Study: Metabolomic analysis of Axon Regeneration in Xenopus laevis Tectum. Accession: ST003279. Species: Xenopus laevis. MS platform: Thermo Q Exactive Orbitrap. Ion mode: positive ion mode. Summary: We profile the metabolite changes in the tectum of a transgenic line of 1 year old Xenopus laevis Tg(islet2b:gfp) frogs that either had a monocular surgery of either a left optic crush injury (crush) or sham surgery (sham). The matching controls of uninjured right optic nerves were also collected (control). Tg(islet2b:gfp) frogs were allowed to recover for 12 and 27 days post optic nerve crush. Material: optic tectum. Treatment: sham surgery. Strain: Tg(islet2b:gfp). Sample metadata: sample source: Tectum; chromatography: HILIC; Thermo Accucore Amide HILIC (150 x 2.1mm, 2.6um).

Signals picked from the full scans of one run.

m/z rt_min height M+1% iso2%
525.286 3.08 9.7e4 - -
729.417 3.08 9.5e4 - -
796.540 3.08 9.4e4 - -
214.216 3.08 9.4e4 - -
742.448 3.08 9.3e4 - -
144.138 3.08 9.3e4 - -
351.200 3.08 9.2e4 - -
209.201 3.08 9.2e4 - -
330.199 3.08 9.1e4 - -
176.143 3.08 8.9e4 - -
372.258 3.08 8.8e4 - -
196.144 3.08 8.8e4 - -
314.341 3.08 8.8e4 - -
340.356 3.08 8.6e4 - -
250.201 3.08 8.5e4 - -
88.112 3.12 1.0e6 5 -
114.066 3.12 1.0e6 - -
111.092 3.12 6.0e5 - -
118.123 3.12 5.3e5 - -
69.045 3.12 3.0e5 - -
116.107 3.12 2.9e5 - -
184.171 3.12 2.8e5 - -
95.061 3.12 2.7e5 - -
81.045 3.12 2.6e5 - -
123.079 3.12 2.4e5 - -
91.054 3.12 2.0e5 - -
179.154 3.12 1.9e5 - -
97.076 3.12 1.9e5 - -
165.138 3.12 1.7e5 - -
251.185 3.12 1.7e5 - -
114.128 3.12 1.5e5 - -
101.108 3.12 1.5e5 - -
90.977 3.12 1.1e5 - -
106.065 3.12 1.1e5 - -
188.164 3.12 9.8e4 - -
554.315 3.12 9.1e4 - -
146.980 3.12 9.0e4 - -
244.227 3.12 8.4e4 - -
79.990 3.17 8.6e5 - -
348.209 3.17 6.5e5 - -
178.072 3.17 5.2e5 - -
301.329 3.17 4.9e5 - -
296.294 3.17 2.9e5 - -
87.092 3.17 2.4e5 - -
342.336 3.17 2.3e5 - -
409.182 3.17 2.3e5 - -
553.312 3.17 2.2e5 - -
597.338 3.17 2.1e5 - -
453.208 3.17 1.9e5 - -
641.364 3.17 1.8e5 - -
685.390 3.17 1.7e5 - -
354.147 3.17 1.7e5 - -
302.283 3.17 1.7e5 - -
316.320 3.17 1.7e5 - -
509.286 3.17 1.5e5 - -
170.155 3.17 1.5e5 - -
319.282 3.17 1.3e5 - -
449.286 3.17 1.3e5 - -
543.247 3.17 1.1e5 - -
541.260 3.17 1.1e5 - -
378.197 3.17 1.0e5 - -
371.091 3.17 9.8e4 - -
369.427 3.17 9.6e4 - -
388.392 3.17 9.5e4 - -
115.123 3.17 9.2e4 - -
478.292 3.17 8.4e4 - -
282.315 3.24 1.2e6 19 27
100.112 3.24 1.2e6 6 -
182.103 3.24 1.1e6 9 -
279.093 3.24 9.4e5 16 -
130.159 3.24 8.2e5 7 -
243.149 3.24 8.0e5 17 -
346.309 3.24 7.8e5 23 -
114.066 3.24 7.1e5 - -
228.268 3.24 7.0e5 18 -
348.209 3.24 6.2e5 18 -
217.104 3.24 6.1e5 - -
209.164 3.24 6.1e5 13 -
806.567 3.24 6.0e5 46 16
263.088 3.24 6.0e5 17 -
125.107 3.24 5.9e5 - -
118.086 3.24 5.9e5 - -
141.138 3.24 5.8e5 - -
314.304 3.24 5.8e5 18 -
139.123 3.24 5.8e5 9 -
195.149 3.24 5.5e5 - -
136.062 3.24 5.2e5 - -
326.377 3.24 5.1e5 22 -
273.166 3.24 5.1e5 - -
318.278 3.24 4.9e5 20 -
353.144 3.24 4.6e5 24 -
313.320 3.24 4.3e5 - -
348.325 3.24 4.2e5 22 -
214.181 3.24 4.1e5 9 -
271.274 3.24 4.0e5 17 -
272.185 3.24 4.0e5 14 -
337.240 3.24 3.8e5 - -
344.227 3.24 3.8e5 15 17
261.130 3.24 3.8e5 - -
153.138 3.24 3.6e5 - -
305.156 3.24 3.6e5 - -
184.171 3.24 3.5e5 - -
285.289 3.24 3.5e5 19 -
228.232 3.24 3.4e5 16 -
312.289 3.24 3.3e5 - -
299.305 3.24 3.3e5 18 -
132.102 3.24 3.2e5 - -
270.278 3.24 3.2e5 - -
300.201 3.24 3.1e5 13 -
296.294 3.24 3.1e5 27 -
118.123 3.24 3.1e5 - -
532.383 3.24 3.0e5 25 -
342.336 3.24 2.8e5 - -
316.211 3.24 2.8e5 17 -
200.166 3.24 2.7e5 - -
242.284 3.24 2.7e5 16 -
368.424 3.24 2.6e5 - -
205.079 3.24 2.5e5 - -
203.175 3.24 2.5e5 - -
258.278 3.24 2.4e5 24 -
277.113 3.24 2.4e5 - -
366.291 3.24 2.3e5 24 32
170.155 3.24 2.2e5 - -
127.123 3.24 2.2e5 - -
229.133 3.24 2.1e5 - -
338.260 3.24 2.1e5 - -
780.552 3.24 2.0e5 41 -
196.206 3.24 2.0e5 - -
782.568 3.24 2.0e5 39 -
144.982 3.24 2.0e5 - -
349.182 3.24 1.9e5 - -
286.310 3.24 1.9e5 - -
116.107 3.24 1.8e5 - -
165.138 3.24 1.7e5 - -
374.341 3.24 1.7e5 - -
159.027 3.24 1.7e5 - -
488.357 3.24 1.7e5 - -
124.087 3.24 1.7e5 - -
321.130 3.24 1.7e5 - -
330.315 3.24 1.7e5 - -
186.148 3.24 1.7e5 - -
312.362 3.24 1.6e5 - -
597.338 3.24 1.6e5 - -
409.182 3.24 1.6e5 - -
91.054 3.24 1.6e5 - -
230.247 3.24 1.6e5 - -
155.118 3.24 1.6e5 - -
270.315 3.24 1.6e5 - -
316.320 3.24 1.5e5 - -
119.118 3.24 1.5e5 - -
208.117 3.24 1.4e5 - -
313.198 3.24 1.4e5 - -
215.125 3.24 1.4e5 - -
566.344 3.24 1.4e5 35 -
212.149 3.24 1.4e5 - -
302.284 3.24 1.4e5 - -
179.154 3.24 1.4e5 - -
654.396 3.24 1.3e5 39 -
195.122 3.24 1.3e5 - -
308.242 3.24 1.3e5 - -
804.552 3.24 1.3e5 57 -
242.247 3.24 1.3e5 - -
453.208 3.24 1.3e5 - -
272.258 3.24 1.3e5 - -
158.154 3.24 1.3e5 - -
213.138 3.24 1.3e5 - -
393.208 3.24 1.2e5 - -
368.351 3.24 1.2e5 - -
155.144 3.24 1.2e5 - -
493.312 3.24 1.2e5 - -
832.583 3.24 1.2e5 58 -
685.391 3.24 1.2e5 - -
414.336 3.24 1.0e5 - -
251.185 3.24 1.0e5 - -
337.145 3.24 1.0e5 - -
180.059 3.24 1.0e5 - -
202.180 3.24 1.0e5 - -
444.331 3.24 1.0e5 - -
199.123 3.24 1.0e5 - -
114.128 3.24 1.0e5 - -
272.294 3.24 1.0e5 - -
577.412 3.24 1.0e5 - -
188.164 3.24 1.0e5 - -
340.393 3.24 9.4e4 - -
752.513 3.24 9.3e4 - -
362.304 3.24 9.3e4 - -
150.127 3.24 9.3e4 - -
331.208 3.24 9.0e4 - -
122.096 3.24 8.9e4 - -
437.234 3.24 8.9e4 - -
155.154 3.24 8.9e4 - -
334.286 3.24 8.9e4 - -
193.133 3.24 8.9e4 - -
522.318 3.24 8.8e4 - -
275.138 3.24 8.8e4 - -
371.091 3.24 8.8e4 - -
449.286 3.24 8.6e4 - -
537.338 3.24 8.5e4 - -
332.330 3.31 8.5e5 - -
105.042 3.33 1.8e5 - -
730.536 3.40 8.4e4 37 -
86.097 3.41 1.1e6 6 -
74.097 3.41 9.4e5 - -
83.061 3.41 6.7e5 - -
732.551 3.41 5.9e5 43 6
105.042 3.41 5.9e5 4 -
760.583 3.41 4.4e5 45 11
102.091 3.41 3.9e5 6 -
100.112 3.41 3.8e5 - -
79.990 3.41 2.3e5 - -
758.567 3.41 1.2e5 45 -
282.314 3.41 1.1e5 - -
105.110 3.41 1.0e5 - -
95.061 3.41 9.7e4 - -
83.061 3.62 9.7e5 4 -
105.042 3.62 6.6e5 5 -
102.092 3.62 6.4e5 5 -
79.990 3.62 2.0e5 - -
105.110 3.62 1.8e5 - -
279.092 3.62 1.6e5 18 -
95.061 3.62 1.4e5 - -
88.112 3.62 1.2e5 - -
81.045 3.62 1.2e5 - -
87.100 3.62 1.2e5 - -
229.133 3.62 8.7e4 15 -
123.079 3.62 8.4e4 - -
332.330 3.64 1.2e6 26 3
304.299 3.64 9.5e5 23 3
298.309 3.64 8.3e5 20 3
329.315 3.64 7.9e5 17 2
256.299 3.64 7.7e5 17 2
137.045 3.64 6.7e5 5 -
167.154 3.64 6.0e5 10 -
200.165 3.64 4.8e5 7 -
300.325 3.64 4.6e5 20 -
248.221 3.64 3.8e5 15 -
146.117 3.64 3.4e5 8 -
195.149 3.64 3.2e5 11 -
141.138 3.64 3.0e5 10 -
182.103 3.64 2.6e5 7 -
526.291 3.64 2.6e5 27 5
113.107 3.64 2.5e5 8 -
282.315 3.64 2.5e5 19 27
360.361 3.64 2.4e5 34 -
214.181 3.64 1.9e5 8 -
318.291 3.64 1.9e5 22 33
125.107 3.64 1.7e5 8 -
314.304 3.64 1.7e5 20 -
139.123 3.64 1.5e5 8 -
118.086 3.64 1.5e5 - -
111.092 3.64 1.5e5 7 -
233.201 3.64 1.4e5 18 -
209.164 3.64 1.4e5 15 -
126.128 3.64 1.3e5 10 -
243.148 3.64 1.3e5 18 -
346.309 3.64 1.2e5 24 -
236.150 3.64 1.2e5 13 -
271.273 3.64 1.2e5 20 -
178.133 3.64 1.1e5 11 -
263.088 3.64 1.1e5 18 -
130.159 3.64 1.1e5 - -
219.149 3.64 1.0e5 13 -
285.289 3.64 1.0e5 20 -
136.061 3.64 1.0e5 - -
181.133 3.64 1.0e5 9 -
342.336 3.64 1.0e5 22 -
502.291 3.64 1.0e5 28 -
313.320 3.64 9.9e4 23 -
217.104 3.64 9.6e4 - -
154.072 3.64 9.0e4 - -
155.117 3.64 8.9e4 - -
178.072 3.64 8.9e4 - -
273.166 3.64 8.3e4 17 -
104.107 3.73 1.1e6 - -
102.128 3.73 4.6e5 - -
568.338 3.73 2.4e5 - -
301.284 3.87 1.2e6 - -
86.097 3.87 8.9e5 6 -
74.097 3.87 8.9e5 - -
332.330 3.87 6.4e5 25 3
100.112 3.87 6.4e5 - -
522.354 3.87 6.3e5 28 5
83.061 3.87 5.2e5 4 -
496.338 3.87 4.9e5 24 4
298.309 3.87 4.6e5 23 -
494.322 3.87 4.3e5 26 3
167.154 3.87 4.1e5 12 -
137.045 3.87 4.1e5 5 -
146.117 3.87 3.3e5 7 3
102.091 3.87 3.1e5 6 -
113.107 3.87 2.8e5 - -
239.224 3.87 1.9e5 11 32
282.315 3.87 1.7e5 25 14
544.338 3.87 1.5e5 32 8
360.361 3.87 1.4e5 30 -
182.103 3.87 1.3e5 7 -
126.128 3.87 9.8e4 - -
318.291 3.87 9.3e4 - -
542.322 3.87 8.8e4 29 -
118.086 3.87 8.6e4 - -
569.341 3.87 8.6e4 19 -
342.335 3.87 8.3e4 - -
104.107 3.97 3.8e5 - -
74.097 3.97 3.4e5 - -
102.128 3.99 5.9e5 - -
74.097 4.02 7.7e5 - -
83.061 4.02 3.7e5 - -
102.092 4.02 3.0e5 6 -
105.042 4.02 2.5e5 - -
113.107 4.04 4.1e5 - -
118.123 4.04 2.3e5 - -
137.045 4.04 1.2e5 6 -
239.224 4.04 8.7e4 - -
83.061 4.11 7.2e5 4 -
102.092 4.11 6.8e5 5 -
105.042 4.11 5.6e5 4 -
301.284 4.11 5.1e5 18 1
100.112 4.11 4.4e5 7 -
103.131 4.11 2.4e5 - -
329.315 4.11 2.2e5 - -
95.061 4.11 1.5e5 - -
97.076 4.11 1.2e5 - -
88.112 4.11 1.1e5 - -
113.107 4.13 1.0e6 6 -
202.179 4.13 9.3e5 12 -
118.123 4.13 6.4e5 7 -
332.330 4.13 4.3e5 26 3
304.299 4.13 3.9e5 19 2
298.309 4.13 3.2e5 20 2
153.090 4.13 3.2e5 - -
256.299 4.13 3.0e5 17 -
146.117 4.13 2.5e5 6 4
111.092 4.13 2.5e5 7 -
239.224 4.13 1.7e5 13 29
300.325 4.13 1.5e5 23 -
158.154 4.13 1.4e5 8 -
282.315 4.13 1.3e5 19 24
246.206 4.13 1.3e5 12 -
137.045 4.13 1.3e5 - -
79.990 4.13 1.0e5 - -
360.361 4.13 1.0e5 25 -
125.107 4.13 9.9e4 7 -
116.107 4.13 9.9e4 10 -
196.157 4.13 9.8e4 12 30
167.117 4.13 9.3e4 10 -
141.138 4.13 8.6e4 12 -
210.133 4.20 2.1e5 - -
155.087 4.20 1.9e5 - -
117.113 4.20 1.2e5 4 -
337.145 4.20 9.3e4 25 -
113.107 4.29 4.3e5 - -
104.107 4.29 4.1e5 - -
118.123 4.32 4.8e5 - -
113.107 4.32 3.5e5 - -
104.107 4.37 8.0e5 - -
74.097 4.37 4.1e5 - -
118.123 4.39 4.2e5 - -
104.107 4.41 1.5e5 - -
210.133 4.57 8.9e5 8 1
118.123 4.57 5.4e5 - -
113.107 4.57 3.2e5 - -
332.330 4.57 2.1e5 24 3
304.299 4.57 1.9e5 21 -
232.115 4.57 1.7e5 8 -
155.087 4.57 1.6e5 - -
86.097 4.57 1.5e5 - -
298.309 4.57 1.5e5 21 1
256.299 4.57 1.4e5 18 -
117.113 4.57 1.0e5 - -
105.042 4.71 2.0e5 4 -
74.097 4.71 1.4e5 - -
83.061 4.72 1.3e5 - -
105.111 4.81 9.7e4 14 -
243.183 4.83 3.7e5 11 32
105.110 4.85 3.2e5 2 -
105.042 4.86 1.5e5 5 -
243.183 5.00 3.0e5 11 33
284.330 5.00 2.3e5 19 -
284.330 5.19 1.3e5 20 -
79.990 5.28 1.7e5 3 9
104.107 5.33 6.3e5 2 -
105.042 5.47 2.1e5 6 -
104.107 5.49 4.2e5 - -
105.042 5.53 2.4e5 - -
104.107 5.56 5.1e5 8 -
79.990 5.58 1.3e5 - -
104.107 5.65 1.7e5 - -
105.042 5.72 1.8e5 - -
104.107 5.73 3.9e5 5 -
104.107 5.86 8.7e5 - -
104.107 5.89 7.5e5 - -
79.990 5.96 1.0e5 - -
79.990 6.05 1.7e5 2 8
83.061 6.05 9.1e4 - -
104.107 6.08 1.0e6 14 1
104.107 6.19 6.5e5 - -
105.042 6.19 1.7e5 - -
284.330 6.21 2.0e5 20 2
104.107 6.33 6.5e5 - -
284.330 6.42 1.3e5 23 -
